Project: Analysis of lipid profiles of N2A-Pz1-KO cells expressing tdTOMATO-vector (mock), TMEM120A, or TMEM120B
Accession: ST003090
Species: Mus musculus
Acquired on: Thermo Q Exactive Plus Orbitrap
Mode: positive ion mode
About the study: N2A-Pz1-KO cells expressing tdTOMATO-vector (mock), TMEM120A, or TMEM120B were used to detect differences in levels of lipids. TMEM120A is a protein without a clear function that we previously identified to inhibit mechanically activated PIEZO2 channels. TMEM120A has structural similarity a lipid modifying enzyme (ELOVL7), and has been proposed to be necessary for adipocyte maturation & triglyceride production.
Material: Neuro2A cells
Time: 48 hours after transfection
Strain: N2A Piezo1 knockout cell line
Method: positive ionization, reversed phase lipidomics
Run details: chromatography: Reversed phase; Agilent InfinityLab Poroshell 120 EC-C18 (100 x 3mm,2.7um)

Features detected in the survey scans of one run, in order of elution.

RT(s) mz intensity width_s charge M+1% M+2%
843 889.7358 1.4e6 13 1 80 -
843 1588.2210 6.7e5 5 1 60 -
843 844.6394 6.3e5 14 - - -
843 1476.1709 5.3e5 6 - - -
843 1599.2087 5.0e5 22 - - -
843 1569.2550 4.4e5 6 - - -
843 780.6104 3.7e5 11 - - -
843 594.9434 3.2e5 16 - - -
844 778.5899 9.5e5 11 - - -
844 1344.9325 8.7e5 8 - - -
844 1611.2664 6.2e5 6 - - -
844 482.5122 4.5e5 8 - - -
844 329.3410 4.3e5 9 - - -
845 1552.2155 1.6e6 10 - - -
845 875.7200 1.0e6 12 - - -
845 721.5579 8.5e5 5 - - -
845 756.6341 7.7e5 10 1 61 -
845 484.4509 7.3e5 14 - - -
845 1474.0470 3.3e5 9 - - -
845 766.5975 2.9e5 5 - - -
846 799.6061 1.4e6 10 2 71 -
846 1558.1717 1.3e6 10 1 80 -
846 1542.1802 9.2e5 10 1 84 -
846 1583.1777 7.4e5 7 - - -
846 694.4949 5.1e5 13 - - -
846 1409.0508 4.7e5 8 - - -
847 1492.1640 1.3e6 11 1 87 42
847 823.6394 1.2e6 18 1 27 -
847 686.4382 1.2e6 12 - - -
847 1587.2479 1.0e6 12 - - -
847 826.6311 1.0e6 13 - - -
847 723.5109 7.1e5 10 - - -
847 722.5263 6.1e5 6 - - -
847 779.1029 4.6e5 10 - - -
847 722.5099 3.3e5 12 - - -
847 294.3151 2.0e5 6 - - -
847 1600.2234 1.3e6 12 1 83 -
847 608.5245 7.8e5 13 - - -
847 548.5397 6.4e5 10 - - -
847 876.7235 6.0e5 13 - - -
847 663.4303 5.1e5 10 - - -
847 1345.9353 4.5e5 7 - - -
847 821.5870 4.3e5 13 - - -
847 915.7518 3.9e5 12 - - -
847 922.6518 3.2e5 7 - - -
847 495.2389 2.9e5 7 - - -
847 787.9116 2.6e5 7 - - -
848 774.6552 8.2e5 8 - - -
848 779.5927 5.1e5 8 - - -
848 847.6890 4.6e5 11 - - -
848 236.1124 4.5e5 33 - - -
848 801.1119 3.8e5 6 - - -
848 1606.2532 3.4e5 6 - - -
848 833.6475 3.3e5 6 - - -
849 1020.3457 1.6e6 9 1 34 -
849 805.3580 1.2e6 13 - - -
849 1586.2439 1.2e6 11 - - -
849 777.6197 1.1e6 11 - - -
849 618.5662 9.6e5 21 1 51 -
849 563.4641 7.1e5 10 - - -
849 1561.1929 6.6e5 10 - - -
849 1493.1310 5.6e5 6 - - -
849 687.4413 5.5e5 10 - - -
849 776.5562 4.3e5 13 - - -
849 724.5138 3.8e5 10 - - -
849 1508.1552 3.4e5 8 - - -
849 826.5712 3.0e5 11 - - -
849 808.6643 3.0e5 8 - - -
849 203.6559 2.7e5 6 - - -
850 737.5460 1.3e6 11 1 35 -
850 1518.1774 9.8e5 9 - - -
850 806.6259 8.5e5 15 - - -
850 721.5062 5.3e5 10 - - -
850 1516.1248 4.7e5 6 - - -
850 1548.2329 4.5e5 10 1 83 -
850 827.6348 4.4e5 13 - - -
850 596.5245 3.8e5 12 - - -
850 782.6502 3.6e5 9 - - -
850 667.4659 3.6e5 7 - - -
850 686.5557 3.1e5 6 - - -
850 1501.1380 2.8e5 6 - - -
850 1409.0126 2.6e5 6 - - -
850 693.5613 2.5e5 12 - - -
850 499.4717 2.4e5 5 - - -
850 551.3081 2.3e5 6 - - -
851 1628.2533 1.0e6 9 - - -
851 285.2420 9.5e5 14 1 30 -
851 874.6876 8.4e5 10 - - -
851 820.5836 7.7e5 18 - - -
851 1584.1850 6.1e5 16 1 108 74
851 813.1156 5.0e5 7 - - -
851 1627.2416 4.5e5 10 - - -
851 605.5498 3.8e5 17 - - -
851 592.5658 1.1e6 11 - - -
851 1339.8813 9.1e5 11 1 65 38
851 1492.1273 6.6e5 9 - - -
851 814.5988 5.5e5 9 - - -
851 806.3618 3.9e5 13 - - -
852 1519.1825 7.9e5 12 - - -
852 807.6298 3.9e5 13 - - -
852 972.7334 3.8e5 15 - - -
852 609.5279 2.9e5 5 - - -
853 776.6167 1.6e6 13 - - -
853 1560.1855 8.5e5 14 - - -
853 644.5819 6.7e5 14 1 47 -
853 567.4980 6.1e5 9 - - -
853 778.6217 2.8e5 9 - - -
853 888.6468 2.0e5 5 - - -
854 842.6527 1.2e6 10 - - -
854 1629.2568 7.6e5 11 1 76 -
854 1495.1818 5.1e5 10 - - -
854 707.5405 4.5e5 13 - - -
854 309.2268 3.3e5 81 - - -
855 1497.2366 1.1e6 10 1 54 -
855 589.4797 1.0e6 9 1 45 -
855 1612.2609 3.5e5 13 - - -
855 878.6837 4.5e5 20 1 63 -
855 593.5694 4.4e5 12 - - -
855 860.6366 3.7e5 19 - - -
855 819.5923 3.4e5 7 - - -
855 946.7179 3.4e5 10 - - -
855 889.3291 3.2e5 9 - - -
856 1520.2380 1.2e6 11 1 82 -
856 876.6589 8.7e5 17 - - -
856 1495.2240 7.2e5 12 - - -
856 1547.2547 6.1e5 11 - - -
856 892.6625 4.7e5 14 1 65 -
856 849.7405 4.3e5 8 - - -
856 896.6346 3.8e5 20 - - -
856 1496.1861 3.5e5 6 - - -
856 850.6526 3.0e5 4 - - -
856 689.5747 2.7e5 8 - - -
856 1437.0809 2.6e5 6 - - -
857 758.2212 1.5e6 11 1 68 52
857 1496.2325 1.3e6 9 - - -
857 572.5244 9.5e5 13 - - -
857 658.5400 8.4e5 10 1 46 -
857 1177.8285 5.5e5 9 1 67 -
857 311.2576 5.1e5 14 - - -
857 1545.1974 4.2e5 15 - - -
857 904.8319 3.4e5 11 - - -
857 616.4990 2.8e5 9 - - -
858 718.5975 7.4e5 10 1 49 -
858 775.6094 7.1e5 5 - - -
858 1520.1913 7.0e5 18 1 99 61
858 646.5611 4.1e5 14 - - -
858 367.3355 3.6e5 9 - - -
858 767.5400 2.9e5 6 - - -
858 500.3708 2.4e5 16 - - -
858 1572.2662 1.8e5 8 1 142 -
858 565.5662 1.4e6 14 1 54 -
858 1546.2526 4.9e5 9 - - -
858 699.2553 3.5e5 12 - - -
858 901.6709 2.3e5 9 - - -
859 875.7558 4.8e5 11 - - -
859 573.5278 4.6e5 13 - - -
859 1547.2139 4.6e5 9 - - -
859 495.5244 3.6e5 12 - - -
859 905.8352 2.9e5 7 - - -
859 406.2794 2.9e5 8 - - -
859 670.5976 2.7e5 9 - - -
859 918.6778 2.5e5 6 - - -
860 634.5400 1.5e6 14 1 54 -
860 822.6006 9.6e5 13 1 63 -
860 684.5555 5.5e5 11 1 43 -
860 1561.2948 4.6e5 8 1 79 -
860 1082.2634 3.8e5 11 - - -
860 228.2319 3.0e5 5 - - -
860 480.3080 2.7e5 10 - - -
860 720.6133 2.4e5 12 - - -
860 1478.1499 2.1e5 5 - - -
860 748.6655 1.9e5 7 - - -
861 799.6037 1.4e6 13 - - -
861 1506.2191 6.2e5 10 1 102 -
861 615.4953 5.4e5 14 - - -
861 930.8479 3.9e5 11 1 73 -
861 694.5975 3.8e5 8 - - -
861 1480.2023 3.5e5 7 1 103 -
861 666.6867 3.1e5 11 - - -
861 714.5876 2.8e5 17 - - -
861 652.6708 2.7e5 11 - - -
861 708.5810 2.7e5 11 - - -
861 700.2519 2.1e5 6 - - -
861 380.2790 2.0e5 6 - - -
862 783.6085 1.0e6 12 - - -
862 688.5714 6.6e5 14 - - -
862 604.5777 6.2e5 11 - - -
862 1546.2091 3.2e5 10 - - -
862 576.5063 3.0e5 11 - - -
862 606.5090 3.0e5 13 - - -
862 588.5570 2.9e5 6 - - -
862 808.6412 2.8e5 10 - - -
862 1615.2779 2.7e5 11 - - -
862 234.0545 2.6e5 4 - - -
862 835.7249 2.6e5 9 - - -
862 542.5140 2.0e5 7 - - -
863 809.6499 7.2e5 14 - - -
863 1605.2575 7.1e5 9 1 53 -
863 844.6434 6.3e5 12 - - -
863 774.6840 4.8e5 9 1 50 -
863 900.6679 3.5e5 19 - - -
863 1587.3122 3.4e5 11 1 116 -
863 861.7410 3.1e5 13 - - -
863 1630.2686 3.0e5 12 - - -
863 399.2502 2.6e5 14 - - -
863 806.6051 2.2e5 11 - - -
863 235.1689 2.0e5 8 - - -
863 1565.2602 1.1e6 14 1 54 26
863 774.6734 1.1e6 8 - - -
863 1574.2821 5.9e5 11 1 105 42
863 632.5818 2.9e5 6 - - -
863 664.6230 2.7e5 7 - - -
863 346.3328 2.6e5 11 - - -
864 876.7041 1.3e6 13 1 59 -
864 816.6899 1.0e6 15 1 31 -
864 509.5402 5.7e5 11 - - -
864 833.7099 2.7e5 10 - - -
864 807.1342 2.5e5 6 - - -
865 299.2577 5.0e5 11 - - -
865 764.6425 2.7e5 11 - - -
866 611.5604 1.5e6 15 1 48 -
866 598.5401 1.5e6 13 1 35 -
866 1632.2837 5.6e5 10 1 110 -
866 698.2544 4.6e5 14 - - -
866 1658.3009 4.0e5 9 - - -
866 917.7672 3.8e5 10 - - -
866 845.6470 3.7e5 16 - - -
866 832.6889 3.4e5 9 - - -
866 1630.3245 2.4e5 6 - - -
866 537.8787 2.3e5 5 - - -
866 682.4862 2.2e5 9 - - -
866 553.5663 1.9e5 5 - - -
867 835.6651 1.5e6 15 1 49 -
867 833.2402 9.7e5 13 1 79 34
867 848.6515 5.2e5 17 1 71 -
867 839.6989 3.7e5 11 - - -
867 850.6671 9.1e5 15 1 67 -
867 1616.2921 6.4e5 10 1 143 59
867 834.6572 4.4e5 13 - - -
867 708.6284 3.3e5 11 - - -
867 1160.2748 2.7e5 10 - - -
867 820.6782 2.5e5 11 - - -
867 808.6206 2.2e5 9 - - -
867 682.5765 2.2e5 15 - - -
868 864.6448 1.5e6 13 1 55 -
868 614.5715 1.1e6 8 1 50 23
868 974.7496 7.8e5 10 1 58 39
868 629.5706 4.1e5 11 - - -
868 637.5757 3.9e5 16 - - -
868 794.6423 3.3e5 6 - - -
868 641.5111 3.3e5 14 - - -
868 810.6522 3.3e5 14 - - -
868 657.6218 3.0e5 7 - - -
868 1631.2727 2.7e5 9 - - -
868 226.1799 2.2e5 16 - - -
868 1548.2263 2.2e5 6 - - -
868 728.6028 2.1e5 10 - - -
869 832.2396 1.3e6 11 - - -
869 624.5557 1.0e6 14 - - -
869 576.5708 6.3e5 12 1 39 -
869 570.5175 5.7e5 10 - - -
869 906.8476 4.4e5 10 1 69 -
869 1659.3041 3.5e5 9 - - -
869 890.6617 3.1e5 25 - - -
869 653.9991 2.7e5 453 - - -
869 608.5611 2.7e5 14 - - -
869 633.6152 2.6e5 10 - - -
869 848.6147 2.5e5 12 - - -
869 840.7026 2.3e5 6 - - -
869 742.6185 2.2e5 6 - - -
869 251.1850 2.1e5 32 - - -
870 239.1275 2.8e5 18 - - -
870 854.6619 2.4e5 12 - - -
870 573.5643 2.2e5 6 - - -
871 756.6344 3.8e5 17 1 71 -
871 805.6502 3.4e5 14 - - -
871 826.6680 1.6e6 15 1 51 -
871 651.5529 1.4e6 13 1 50 -
871 569.5137 1.3e6 10 - - -
871 285.2420 1.0e6 15 - - -
871 845.6717 9.6e5 12 - - -
871 825.6193 7.2e5 13 - - -
871 625.5592 5.5e5 10 - - -
871 772.2736 4.2e5 13 1 58 -
871 804.6480 4.0e5 11 - - -
871 798.6808 3.9e5 12 1 65 -
871 716.6758 3.1e5 12 - - -
871 832.6670 2.8e5 12 - - -
871 795.6075 2.6e5 6 - - -
872 784.6214 1.1e6 12 - - -
872 656.6184 8.1e5 10 - - -
872 932.8632 5.5e5 14 1 70 -
872 602.5864 5.1e5 9 - - -
872 678.5720 4.4e5 9 - - -
872 670.6339 4.0e5 14 - - -
872 579.5248 3.5e5 10 - - -
872 668.5949 3.2e5 8 - - -
872 600.5197 3.0e5 9 - - -
872 1071.5829 2.9e5 9 - - -
872 660.6135 2.7e5 15 - - -
872 463.3455 2.7e5 6 - - -
872 846.6940 2.6e5 10 - - -
872 716.6029 2.4e5 11 - - -
872 668.6184 2.0e5 6 - - -
872 655.5870 1.9e5 7 - - -
873 595.5290 1.5e6 11 1 38 -
873 686.5924 8.2e5 15 1 47 -
873 820.6586 4.2e5 11 - - -
873 296.3308 3.3e5 8 - - -
873 697.6531 2.8e5 6 - - -
873 654.6026 2.6e5 10 - - -
873 1186.0174 2.5e5 6 1 87 -
873 228.1956 2.0e5 6 - - -
873 902.7201 1.9e5 4 - - -
874 824.6161 1.0e6 15 - - -
874 682.6338 9.9e5 11 1 54 -
874 535.5083 7.3e5 11 1 44 -
874 669.5658 3.7e5 15 - - -
874 902.6833 3.1e5 15 - - -
874 891.6646 2.0e5 11 - - -
875 545.5332 1.4e6 10 1 16 -
875 677.5685 8.5e5 11 - - -
875 360.1802 3.2e5 83 - - -
875 1212.0328 2.9e5 5 - - -
875 671.6373 2.6e5 6 - - -
875 686.5711 1.2e6 11 1 46 -
875 746.6276 7.0e5 10 1 59 -
875 920.6941 6.7e5 15 - - -
875 779.6618 5.8e5 14 - - -
875 696.6497 5.3e5 11 - - -
875 608.5975 5.2e5 11 1 50 -
875 698.6286 4.8e5 15 - - -
875 958.8785 2.9e5 11 1 80 -
875 558.4877 2.8e5 15 - - -
875 564.9886 2.1e5 6 - - -
875 576.5043 1.9e5 5 - - -
876 460.3629 7.9e5 466 - - -
876 827.6988 6.9e5 17 1 43 -
876 785.6246 5.1e5 16 - - -
876 888.7042 2.6e5 8 - - -
876 640.6232 2.5e5 8 - - -
876 1619.3076 2.0e5 6 - - -
876 285.1173 2.0e5 4 - - -
877 667.5266 1.5e6 10 - - -
877 734.6065 1.5e6 12 1 45 16
877 824.6496 1.5e6 14 1 61 -
877 666.6030 1.4e6 10 1 50 -
877 850.6315 1.3e6 13 1 51 -
877 906.2584 1.1e6 11 1 78 64
877 644.5605 8.7e5 11 1 59 -
877 628.6018 4.9e5 11 - - -
877 722.6290 4.4e5 10 1 49 -
877 648.6185 3.4e5 7 - - -
877 722.6652 3.3e5 12 - - -
877 674.5925 3.2e5 11 - - -
877 565.5187 2.6e5 11 - - -
877 733.6527 2.2e5 7 - - -
877 810.6350 2.0e5 8 - - -
877 896.6342 1.6e5 5 - - -
878 856.6781 1.0e6 14 1 56 -
878 593.5976 7.0e5 11 1 41 -
878 595.6498 5.5e5 9 1 40 -
878 621.5448 5.4e5 14 1 47 -
878 834.6780 4.8e5 10 1 55 -
878 591.9467 3.8e5 466 - - -
878 921.6975 3.6e5 10 - - -
878 709.6528 2.7e5 7 - - -
878 371.2044 2.6e5 9 - - -
878 627.5346 2.5e5 11 - - -
878 530.5141 2.4e5 8 - - -
879 603.5337 1.6e6 25 1 46 -
879 837.6811 1.5e6 12 1 53 -
879 600.5559 1.4e6 12 1 37 -
879 818.7076 1.1e6 14 - - -
879 620.5609 7.8e5 12 1 44 -
879 609.6654 5.2e5 11 - - -
879 794.6852 4.1e5 9 - - -
879 541.5190 3.0e5 9 - - -
879 692.6546 2.9e5 12 - - -
879 732.6492 2.5e5 9 - - -
879 240.2682 2.5e5 11 - - -
879 699.6321 2.5e5 11 - - -
880 634.6128 7.6e5 13 - - -
880 668.5299 6.5e5 11 - - -
880 650.5712 5.2e5 17 1 47 -
880 736.6598 4.1e5 8 1 56 -
880 288.2893 3.5e5 80 - - -
880 572.5517 2.4e5 9 - - -
880 878.7199 6.0e5 15 1 70 -
880 970.5974 5.7e5 11 - - -
880 708.6495 4.5e5 13 - - -
880 316.3207 1.9e5 13 - - -
881 506.5295 9.7e5 11 1 39 -
881 904.7359 5.7e5 13 1 64 -
881 934.8789 3.1e5 12 - - -
881 670.5766 2.9e5 9 - - -
881 989.7970 2.6e5 11 - - -
881 650.0048 2.4e5 18 - - -
881 553.6028 2.3e5 7 - - -
882 552.5147 9.1e5 10 - - -
